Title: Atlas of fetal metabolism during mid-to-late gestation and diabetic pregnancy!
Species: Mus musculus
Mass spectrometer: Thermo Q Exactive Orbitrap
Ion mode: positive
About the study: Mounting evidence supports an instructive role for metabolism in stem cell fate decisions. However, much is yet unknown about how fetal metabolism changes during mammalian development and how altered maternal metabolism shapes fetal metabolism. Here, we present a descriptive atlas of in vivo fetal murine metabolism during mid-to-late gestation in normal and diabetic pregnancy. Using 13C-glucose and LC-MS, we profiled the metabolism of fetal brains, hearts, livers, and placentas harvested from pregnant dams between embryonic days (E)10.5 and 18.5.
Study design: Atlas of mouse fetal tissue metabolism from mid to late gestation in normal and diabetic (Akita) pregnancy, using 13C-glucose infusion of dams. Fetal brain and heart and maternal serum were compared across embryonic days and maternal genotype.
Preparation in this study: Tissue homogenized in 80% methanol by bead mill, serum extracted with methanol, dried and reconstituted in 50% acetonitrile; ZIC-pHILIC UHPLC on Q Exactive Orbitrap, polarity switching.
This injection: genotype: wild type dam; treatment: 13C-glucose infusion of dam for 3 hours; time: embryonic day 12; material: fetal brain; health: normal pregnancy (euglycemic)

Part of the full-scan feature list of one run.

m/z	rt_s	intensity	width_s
625.0031	695	1.1e4	14
422.0341	695	1.1e4	18
602.0785	695	9.6e3	14
603.0822	695	8.3e3	14
609.0412	695	6.8e3	14
183.9743	695	6.0e3	45
118.0499	695	5.7e3	52
148.0793	695	4.5e3	42
161.1818	698	1.8e4	28
529.0125	698	1.1e4	24
174.1596	698	8.5e3	21
541.0219	698	7.3e3	17
226.1792	698	7.1e3	73
583.9243	698	6.7e3	17
274.9930	698	6.0e3	56
286.2002	698	5.7e3	21
142.1223	698	5.5e3	52
87.0556	698	5.5e3	32
93.0653	698	5.4e3	45
523.9960	702	2.1e5	28
372.2147	702	9.0e4	24
563.9752	702	5.3e4	28
183.1098	702	4.6e4	24
545.9797	702	3.8e4	28
586.9916	702	3.3e4	24
562.9915	702	2.8e4	31
581.0023	702	2.2e4	28
585.9575	702	2.0e4	28
545.9617	702	1.3e4	28
527.0058	702	1.2e4	24
218.1493	702	1.1e4	21
643.9410	702	1.0e4	28
561.9424	702	9.4e3	24
164.1277	702	8.8e3	42
567.9450	702	7.7e3	24
205.1178	702	7.7e3	28
665.9232	702	6.2e3	17
231.1429	702	5.7e3	53
220.1770	702	5.4e3	34
76.0398	702	5.0e3	49
161.0742	705	2.8e4	14
144.1015	705	2.3e4	42
162.1250	705	2.1e4	28
205.0920	705	1.8e4	24
254.1603	705	9.7e3	38
567.9611	705	8.5e3	31
173.1166	705	8.4e3	117
174.1272	705	8.0e3	107
116.1069	705	6.0e3	41
342.1687	705	5.4e3	38
213.0156	705	4.6e3	49
137.9835	709	2.5e4	87
243.1569	709	2.2e4	28
161.1055	709	2.2e4	28
188.1387	709	1.2e4	21
180.9035	709	8.7e3	70
226.1067	709	6.3e3	48
432.8849	709	5.7e3	28
139.1113	709	4.5e3	28
207.1333	712	4.1e4	28
217.9493	712	1.5e4	83
219.9825	712	8.9e3	38
322.9087	712	8.9e3	45
260.0096	712	6.7e3	66
280.9828	712	6.4e3	24
217.1790	712	6.2e3	49
160.1076	716	2.1e4	35
157.0280	716	9.4e3	107
162.9064	716	8.6e3	31
375.9364	716	7.5e3	55
290.0334	716	6.4e3	49
197.0081	716	5.9e3	31
271.2257	716	4.8e3	38
421.3201	716	4.7e3	28
257.0987	716	4.1e3	20
325.1592	719	1.3e5	28
164.9295	719	3.2e4	83
347.1408	719	2.6e4	28
144.9270	719	2.3e4	77
220.9244	719	2.1e4	83
120.9721	719	2.0e4	70
256.0580	719	2.0e4	73
186.9435	719	1.9e4	66
487.2113	719	1.5e4	20
277.0938	719	1.3e4	59
223.9536	719	1.2e4	73
242.9985	719	1.1e4	80
400.8856	719	9.6e3	45
222.9201	719	9.1e3	59
239.9314	719	8.7e3	70
351.9359	719	7.3e3	41
104.0434	719	7.2e3	21
193.0013	719	6.6e3	49
96.9575	719	6.4e3	56
186.9113	719	6.4e3	49
346.9805	719	6.1e3	42
218.1015	719	5.4e3	31
143.0481	719	5.2e3	17
226.9357	719	5.1e3	28
171.1199	719	5.0e3	42
113.0709	719	4.9e3	24
128.9533	722	5.0e4	77
261.1200	722	3.9e4	59
122.0062	722	2.6e4	80
168.9456	722	1.7e4	70
203.9552	722	1.6e4	66
162.9286	722	1.4e4	77
163.0323	722	1.4e4	70
202.9211	722	1.4e4	63
104.0736	722	1.1e4	24
291.0675	722	9.9e3	87
212.0327	722	8.8e3	80
198.9427	722	8.6e3	80
405.1978	722	8.4e3	87
274.1751	722	8.0e3	70
178.9857	722	6.8e3	73
193.0942	726	4.3e4	66
209.0684	726	2.4e4	34
275.0899	726	1.4e4	84
274.0559	726	1.0e4	73
391.9590	726	8.3e3	73
396.9144	726	8.0e3	56
313.9821	726	6.9e3	55
136.9494	726	5.8e3	31
244.9322	726	5.8e3	28
318.9375	726	5.4e3	17
156.0548	726	5.1e3	21
273.9590	729	8.0e3	59
177.1481	729	5.2e3	24
84.0808	733	3.4e4	14
221.0165	733	7.1e3	59
216.1224	733	5.4e3	48
288.2521	733	4.7e3	31
212.0603	737	1.0e5	130
250.0500	737	8.7e4	136
209.0741	737	4.9e4	20
231.0683	737	3.7e4	17
289.0523	737	2.8e4	17
399.1430	737	2.8e4	126
249.0663	737	2.5e4	14
236.0723	737	2.4e4	479
266.0777	737	2.3e4	47
402.1628	737	1.9e4	14
267.0580	737	1.8e4	17
216.0658	737	1.2e4	103
150.0757	737	7.9e3	63
274.2728	737	7.5e3	51
252.0478	737	6.5e3	34
147.1172	740	1.4e5	30
315.1989	740	1.0e5	17
185.0680	740	7.1e4	17
337.1808	740	6.6e4	17
251.1341	740	4.9e4	43
359.1628	740	4.5e4	14
210.1079	740	4.0e4	43
226.0853	740	3.5e4	47
267.0705	740	3.0e4	17
337.1682	740	2.8e4	14
413.1629	740	2.4e4	17
363.0451	740	2.3e4	47
207.0502	740	2.3e4	24
423.1813	740	2.0e4	40
353.1455	740	1.6e4	33
369.0550	740	1.4e4	36
483.2733	740	1.1e4	13
177.0542	740	8.1e3	69
212.1267	743	1.2e5	13
146.1648	743	9.4e4	556
147.1246	743	8.0e4	13
147.1005	743	7.8e4	20
147.1364	743	6.7e4	29
147.1219	743	5.8e4	16
315.1866	743	4.8e4	30
212.1158	743	4.1e4	50
340.1884	743	4.1e4	26
267.1118	743	3.7e4	43
331.1637	743	2.7e4	26
207.0914	743	2.2e4	33
212.0675	743	2.1e4	37
225.0893	743	1.6e4	33
477.2687	743	1.4e4	16
74.0235	743	1.3e4	53
130.0697	743	1.3e4	20
173.1088	743	1.3e4	33
253.1466	743	8.6e3	76
118.1009	743	7.4e3	17
490.1634	747	1.8e5	23
191.1020	747	1.7e5	23
212.0115	747	1.2e5	29
84.0811	747	1.1e5	20
212.0626	747	1.1e5	23
129.1020	747	8.3e4	26
512.1456	747	5.3e4	26
212.0745	747	3.7e4	50
212.0540	747	3.6e4	50
204.1337	747	2.7e4	26
212.1109	747	2.6e4	67
185.0761	747	2.2e4	33
112.0756	747	1.8e4	30
475.1677	747	1.3e4	16
